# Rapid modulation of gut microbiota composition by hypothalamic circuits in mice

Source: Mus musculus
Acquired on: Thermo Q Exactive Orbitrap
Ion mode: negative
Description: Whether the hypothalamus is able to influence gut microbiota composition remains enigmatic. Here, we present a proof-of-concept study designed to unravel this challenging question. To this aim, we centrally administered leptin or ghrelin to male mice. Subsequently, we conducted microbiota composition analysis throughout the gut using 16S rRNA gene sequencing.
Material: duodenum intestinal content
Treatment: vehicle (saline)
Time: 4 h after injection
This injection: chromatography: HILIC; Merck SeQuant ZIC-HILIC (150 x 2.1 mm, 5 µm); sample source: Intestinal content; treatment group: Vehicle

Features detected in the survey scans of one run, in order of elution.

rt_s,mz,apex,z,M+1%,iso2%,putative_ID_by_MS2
77,245.984,1.1e6,-,-,-,
80,117.057,5.8e7,-,-,-,
80,129.057,5.3e7,1,6,-,
80,172.099,2.2e7,-,-,-,
80,131.073,1.0e7,-,-,-,
80,103.041,5.3e6,-,-,-,
80,158.083,4.7e6,-,-,-,
80,187.098,3.5e6,-,-,-,
80,83.026,2.9e6,-,-,-,
80,143.036,2.2e6,-,-,-,
80,96.961,1.1e6,-,-,-,
83,91.004,7.0e7,-,-,-,
83,149.996,5.9e6,-,-,-,
83,145.052,2.7e6,-,-,-,
83,161.083,1.8e6,-,-,-,
83,375.275,1.3e6,-,-,-,
87,190.055,1.1e7,-,-,-,
87,202.109,5.6e6,-,-,-,
87,265.148,3.7e6,-,-,-,
87,161.047,1.5e6,-,-,-,
87,451.270,1.5e6,-,-,-,C25H39O7-
87,235.065,1.4e6,-,-,-,
87,144.068,1.2e6,-,-,-,
90,112.987,1.9e8,1,2,-,
90,135.972,2.6e7,1,2,4,
90,91.029,5.1e6,-,-,-,
90,89.023,4.4e6,-,-,-,
90,178.052,4.2e6,-,-,-,
90,153.020,3.2e6,-,-,-,
90,124.956,2.4e6,-,-,-,
90,230.997,2.2e6,-,-,-,
90,249.043,2.0e6,-,-,-,
90,453.285,1.9e6,-,-,-,
90,204.067,1.2e6,-,-,-,
90,157.052,1.1e6,-,-,-,
90,296.981,1.1e6,-,-,-,
93,89.025,3.4e8,-,-,-,
93,385.223,2.2e7,-,-,-,C20H33O7-
93,135.031,6.4e6,-,-,-,
93,131.036,5.2e6,-,-,-,
93,321.210,4.3e6,-,-,-,
93,235.028,2.3e6,-,-,-,
93,91.029,2.1e6,-,-,-,
93,255.010,1.6e6,1,10,-,
93,375.185,1.2e6,-,-,-,
93,165.021,1.2e6,-,-,-,
93,147.068,1.2e6,-,-,-,
96,273.020,1.0e7,1,6,-,
96,363.018,4.8e6,1,15,-,C16H11O8S-
96,115.041,2.2e6,-,-,-,
96,353.034,1.1e6,-,-,-,
96,162.024,1.1e6,-,-,-,
100,337.039,1.1e7,1,14,5,
100,253.018,6.6e6,-,-,-,
100,160.063,2.4e6,-,-,-,
100,204.982,1.8e6,-,-,-,
103,321.044,5.1e7,1,16,4,
103,218.104,2.3e7,-,-,-,
103,333.008,1.5e7,1,15,-,C15H9O7S-
103,129.021,3.1e6,-,-,-,
103,281.099,2.8e6,-,-,-,
103,254.080,2.6e6,-,-,-,
103,163.026,1.7e6,-,-,-,
103,207.052,1.3e6,-,-,-,
103,426.196,1.3e6,1,26,-,
106,90.028,3.6e6,-,-,-,
106,133.052,1.1e6,-,-,-,
109,115.005,6.9e6,-,-,-,
109,241.120,2.4e6,-,-,-,C11H17N2O4-
109,192.034,1.8e6,-,-,-,
109,259.130,1.6e6,-,-,-,
109,159.031,1.5e6,-,-,-,
113,201.089,3.6e6,-,-,-,
113,61.988,2.8e6,-,-,-,
113,247.028,2.5e6,-,-,-,
113,274.039,1.5e6,-,-,-,
113,152.987,1.0e6,-,-,-,
116,117.021,4.8e8,1,5,1,
116,301.015,5.7e6,-,-,-,
116,111.021,4.8e6,-,-,-,
116,514.284,4.1e6,1,30,5,
116,253.018,3.0e6,-,-,-,C11H9O5S-
116,90.028,2.7e6,-,-,-,
116,482.294,2.0e6,1,31,-,
116,478.263,1.1e6,1,27,-,
116,351.091,1.0e6,-,-,-,
119,221.013,5.5e7,1,5,3,
119,178.881,1.3e6,-,-,-,
119,399.039,1.0e6,-,-,-,
122,264.018,9.5e7,-,-,-,
122,231.992,6.6e6,-,-,-,
122,222.012,2.1e6,-,-,-,
126,91.004,7.1e7,-,-,-,
126,241.012,6.7e7,1,8,31,
126,173.010,6.5e7,1,7,1,
126,219.015,4.4e7,1,8,2,
126,143.000,3.0e7,1,6,1,
126,205.036,2.7e7,1,7,-,
126,251.041,2.2e7,-,-,-,
126,295.067,2.2e7,1,11,3,
126,263.041,1.3e7,1,9,-,
126,268.031,1.1e7,1,7,2,
126,99.010,5.6e6,1,4,-,
126,112.989,5.6e6,-,-,-,
126,129.021,5.4e6,1,5,-,
126,145.015,4.7e6,1,6,-,
126,208.986,3.8e6,1,6,33,
126,323.062,2.9e6,1,13,-,
126,319.028,2.7e6,1,11,-,
126,111.010,2.6e6,-,-,-,
126,75.009,2.2e6,-,-,-,
126,281.051,1.8e6,-,-,-,
126,236.005,1.8e6,-,-,-,
126,116.037,1.5e6,-,-,-,
126,332.979,1.5e6,1,6,48,
126,249.025,1.3e6,-,-,-,
126,85.030,1.3e6,-,-,-,
129,126.954,1.3e7,-,-,-,
132,161.047,3.3e6,-,-,-,
132,305.070,3.1e6,1,10,-,
132,224.057,1.3e6,-,-,-,
136,89.025,5.3e7,-,-,-,
136,491.228,3.5e6,1,28,-,C26H35O9-
136,188.003,2.6e6,-,-,-,
136,349.003,1.8e6,-,-,-,
142,115.005,2.8e7,1,4,1,
142,231.015,4.8e6,-,-,-,
142,160.063,4.1e6,1,5,-,
142,179.039,2.0e6,-,-,-,
142,817.504,1.3e6,1,47,-,
142,87.009,1.2e6,-,-,-,
142,161.010,1.1e6,-,-,-,
145,387.203,4.3e6,1,21,-,C19H31O8-
145,179.036,1.6e6,-,-,-,
145,429.213,1.1e6,1,25,-,
149,196.977,7.6e7,1,4,4,
152,91.004,7.2e7,-,-,-,
155,87.009,2.7e7,1,3,1,
155,510.253,5.8e6,1,27,-,
155,159.031,2.6e6,-,-,-,
155,319.097,1.9e6,-,-,-,
155,415.198,1.8e6,1,22,-,
155,80.975,1.6e6,-,-,-,
155,217.018,1.4e6,-,-,-,
155,226.997,1.3e6,1,8,-,
155,133.052,1.3e6,-,-,-,
155,197.023,1.3e6,-,-,-,
155,262.002,1.0e6,-,-,-,
158,273.007,3.3e7,1,10,4,
158,496.274,2.5e7,1,27,2,
158,61.988,6.2e6,-,-,-,
158,242.997,6.0e6,1,10,4,
158,393.065,4.8e6,1,19,-,
158,126.937,3.8e6,1,2,70,
158,494.258,2.3e6,1,24,-,
158,364.180,1.8e6,1,18,-,
158,246.992,1.5e6,1,7,-,
158,769.506,1.4e6,1,37,-,
158,290.107,1.4e6,-,-,-,C12H20NO5S-
158,193.051,1.3e6,-,-,-,
158,90.028,1.3e6,-,-,-,
158,187.073,1.2e6,-,-,-,
158,220.062,1.2e6,-,-,-,
158,392.139,1.2e6,1,17,-,
158,515.268,1.1e6,1,30,-,
162,92.008,1.6e6,-,-,-,
165,464.302,1.4e6,1,33,-,
168,128.037,2.3e7,1,5,1,
168,182.047,5.8e6,1,7,-,
168,68.996,1.0e6,-,-,-,
172,91.004,7.2e7,-,-,-,
172,160.045,2.4e7,1,6,5,
172,261.007,1.4e6,1,10,-,
175,481.208,8.7e6,1,25,4,
175,119.036,2.7e6,-,-,-,
175,164.052,2.4e6,1,3,-,
178,89.025,2.8e7,-,-,-,
178,231.099,3.3e6,1,11,2,
178,165.024,9.9e5,-,-,-,
181,206.046,3.5e7,1,11,-,
181,242.023,4.3e6,1,9,29,
181,269.041,2.4e6,-,-,-,C10H9N2O7-
181,310.057,1.3e6,-,-,-,
181,162.057,1.2e6,1,9,-,
185,333.958,2.9e6,1,10,-,
185,318.029,1.8e6,1,11,-,
188,359.011,1.0e6,-,-,-,
191,91.004,7.5e7,-,-,-,
191,110.977,2.0e7,1,1,5,
194,126.906,1.1e8,-,-,-,
194,172.911,3.3e6,-,-,-,
197,512.269,4.1e8,1,30,3,C26H42NO7S-
197,196.977,3.4e7,1,4,4,
197,103.005,2.0e7,1,3,1,
197,261.007,3.1e6,-,-,-,
197,246.992,2.3e6,-,-,-,
197,128.070,1.7e6,-,-,-,
201,498.290,9.9e7,1,29,3,
201,496.274,2.8e7,1,28,-,
201,333.008,9.1e6,1,16,-,
201,510.253,6.7e6,1,29,-,
201,275.023,3.8e6,-,-,-,
201,545.277,1.3e6,-,-,-,
201,528.263,1.2e6,-,-,-,
204,381.102,2.3e7,1,18,3,
204,61.988,1.3e7,-,-,-,
204,365.070,2.4e6,1,16,-,
204,189.041,2.1e6,-,-,-,
204,126.937,1.7e6,-,-,-,
204,498.252,1.7e6,-,-,-,
204,86.000,1.3e6,-,-,-,
207,92.008,1.7e6,-,-,-,
207,467.192,1.5e6,1,24,-,
207,226.997,1.2e6,-,-,-,
210,188.057,2.2e7,1,8,1,
210,185.023,1.5e6,1,5,33,
214,195.052,3.0e6,1,7,-,
214,149.047,1.1e6,1,5,-,
217,89.025,1.6e7,-,-,-,
220,351.069,1.1e6,1,14,6,
220,68.996,1.0e6,-,-,-,
224,254.015,2.0e6,1,6,2,
227,61.988,1.5e7,-,-,-,
233,91.004,7.5e7,-,-,-,
240,61.988,1.7e6,-,-,-,
246,498.290,7.6e7,1,30,3,
246,91.004,7.5e7,-,-,-,
256,512.269,4.0e7,1,28,2,C26H42NO7S-
259,212.003,2.8e6,-,-,-,
263,496.273,3.4e6,1,27,-,
266,312.095,6.3e6,1,11,-,
266,217.083,1.7e6,1,7,-,
266,86.000,1.2e6,-,-,-,
269,91.004,7.9e7,-,-,-,
269,254.982,8.4e6,1,6,4,C6H7O9S-
269,174.042,3.9e6,1,6,-,
273,135.033,4.5e7,1,5,6,
273,279.995,2.7e6,1,8,10,
273,181.038,1.3e6,-,-,-,
276,61.988,4.4e6,-,-,-,
276,180.982,1.4e6,1,5,26,
276,747.519,1.1e6,1,41,14,
279,89.025,1.0e7,-,-,-,
282,91.004,8.1e7,-,-,-,
282,185.023,5.4e6,1,5,28,
282,195.052,2.9e6,1,6,-,
282,149.047,1.7e6,1,6,-,
282,533.165,1.2e6,1,33,7,
282,212.042,1.2e6,1,7,-,
285,89.025,9.4e6,-,-,-,
285,134.048,2.1e6,1,6,2,
285,86.000,1.3e6,-,-,-,
285,68.996,1.0e6,-,-,-,
289,187.073,4.7e6,1,7,-,
289,103.005,1.5e6,1,4,-,
289,126.937,1.4e6,-,-,-,
292,147.031,2.5e6,1,6,-,
295,226.997,4.4e6,1,8,5,
295,61.988,4.0e6,-,-,-,
295,254.015,1.8e6,1,7,2,
298,421.137,1.9e6,1,20,-,
302,279.039,8.7e6,1,9,30,
302,92.008,1.8e6,-,-,-,
305,289.068,1.6e7,1,10,2,
305,243.062,1.0e7,1,9,1,
305,306.058,7.0e6,1,8,2,
305,758.357,1.9e6,1,41,12,
305,395.096,1.5e6,-,-,-,
308,151.027,4.8e7,1,6,-,
312,666.318,1.7e6,1,34,9,
312,117.021,1.5e6,-,-,-,
318,173.010,7.1e6,1,6,1,
318,129.021,1.7e6,1,5,-,
318,135.972,1.2e6,-,-,-,
318,173.058,1.0e6,1,7,-,
331,89.025,5.3e6,-,-,-,
347,514.285,1.3e8,1,30,4,
354,500.268,1.2e6,-,-,-,
360,512.269,8.6e7,1,30,-,C26H42NO7S-
364,487.237,2.9e6,-,-,-,
364,510.252,2.0e6,1,27,-,
367,89.025,6.3e6,-,-,-,
367,226.997,3.0e6,1,5,-,
367,61.988,2.3e6,-,-,-,
367,254.015,2.0e6,1,7,-,
367,128.037,1.0e6,-,-,-,
370,91.004,9.0e7,1,2,-,
370,203.068,1.9e6,-,-,-,
373,209.067,5.5e6,1,7,-,
373,92.008,2.1e6,-,-,-,
373,417.119,1.2e6,-,-,-,
373,199.039,9.9e5,-,-,-,
387,514.285,1.2e8,1,30,3,
387,517.284,1.1e6,1,19,-,
390,483.273,3.9e6,1,25,-,
397,766.542,2.0e6,1,45,12,
400,91.004,9.4e7,1,0,-,
404,92.008,2.1e6,-,-,-,
404,742.540,1.3e6,1,46,12,
410,89.025,5.3e6,-,-,-,
413,514.285,3.4e8,1,30,4,
413,128.574,1.4e6,-,-,-,
416,514.325,2.5e6,1,32,-,
416,514.317,1.3e6,1,50,-,
420,92.008,2.7e6,-,-,-,
420,512.268,2.5e6,1,28,-,C26H42NO7S-
423,228.010,5.5e6,2,20,-,
423,377.070,2.5e6,-,-,-,
423,180.982,1.9e6,-,-,-,
423,457.027,1.1e6,-,-,-,
426,226.997,3.9e7,1,6,89,
426,254.015,3.4e7,1,7,2,
426,89.025,8.5e6,-,-,-,
426,237.026,8.4e6,1,7,2,
426,173.010,7.6e6,1,6,-,
426,129.021,4.0e6,1,6,-,
426,143.000,2.6e6,1,6,-,
426,111.010,2.3e6,1,7,-,
426,191.021,2.1e6,1,7,-,
426,236.006,1.8e6,-,-,-,
426,243.171,1.7e6,-,-,-,
426,112.989,1.4e6,-,-,-,
426,318.963,1.2e6,-,-,-,
426,132.869,1.2e6,-,-,-,
426,297.046,1.0e6,-,-,-,
429,61.988,4.7e6,-,-,-,
429,219.015,3.1e6,1,7,-,
429,133.015,3.0e6,1,4,-,
429,281.051,1.9e6,-,-,-,
429,305.013,1.9e6,-,-,-,
429,530.279,1.5e6,1,31,-,
429,358.045,1.4e6,-,-,-,
433,91.004,1.3e8,-,-,-,
433,166.019,4.7e6,-,-,-,
436,270.946,3.2e7,1,6,98,
436,89.025,1.1e7,-,-,-,
436,80.917,7.0e6,-,-,-,
436,78.919,6.9e6,-,-,-,
436,495.118,1.9e6,-,-,-,
436,254.951,1.6e6,-,-,-,
436,128.037,1.5e6,-,-,-,
436,222.765,1.5e6,-,-,-,
436,256.949,1.4e6,-,-,-,
436,348.087,1.4e6,-,-,-,
436,126.924,1.3e6,-,-,-,
436,124.926,1.3e6,-,-,-,
436,224.763,1.0e6,-,-,-,
439,117.021,7.3e6,1,5,-,
439,199.997,2.1e6,2,14,-,
439,288.619,1.9e6,2,36,-,
439,488.101,1.5e6,-,-,-,
443,139.008,7.8e7,1,3,4,
443,267.073,4.5e7,1,10,-,
443,331.034,3.9e7,1,10,4,
443,279.021,8.0e6,-,-,-,
443,407.088,5.8e6,-,-,-,
443,82.961,1.4e6,-,-,-,
443,91.001,1.1e6,-,-,-,
446,315.039,4.2e6,1,10,4,
449,183.034,2.5e6,-,-,-,
449,360.097,1.0e6,-,-,-,
453,226.997,1.6e7,1,6,-,
453,254.015,1.5e7,1,6,2,
453,553.101,1.0e7,1,26,5,
453,61.988,4.8e6,-,-,-,
453,145.015,1.7e6,-,-,-,
453,128.037,1.3e6,-,-,-,
453,93.009,1.3e6,-,-,-,
456,124.993,2.4e7,-,-,-,
456,89.025,9.9e6,-,-,-,
456,530.278,5.4e6,1,31,-,
456,197.067,4.5e6,1,8,-,
456,151.062,2.8e6,1,6,-,
456,464.314,2.8e6,-,-,-,
456,187.039,1.4e6,-,-,-,
456,132.869,1.3e6,-,-,-,
459,436.283,4.1e6,-,-,-,C21H43NO6P-
459,301.023,1.9e6,-,-,-,
459,126.937,1.2e6,-,-,-,
462,175.026,4.7e7,-,-,-,
462,229.156,3.5e6,1,10,-,
466,239.077,1.2e6,-,-,-,
469,175.026,5.0e8,1,7,1,C6H7O6-
469,351.057,5.3e7,1,13,-,C12H15O12-
469,480.309,2.3e7,1,26,-,
469,238.021,1.1e7,1,6,2,
469,478.294,5.7e6,1,27,-,LPE 18:1; C23H46NO7P [M-H]-
469,476.278,4.4e6,1,24,-,LPE 18:2; C23H44NO7P [M-H]-
469,656.343,4.0e6,-,-,-,
469,115.005,3.2e6,1,6,-,
469,628.312,1.6e6,-,-,-,
469,289.018,1.5e6,1,9,-,
472,452.278,1.7e7,1,21,3,LPE 16:0; C21H44NO7P [M-H]-
472,211.002,3.5e6,1,8,34,
472,243.062,1.3e6,-,-,-,
472,91.001,1.1e6,-,-,-,
472,571.289,1.1e6,-,-,-,
475,91.004,1.5e8,1,2,1,
475,485.112,9.9e5,-,-,-,
479,288.619,5.6e6,2,28,-,
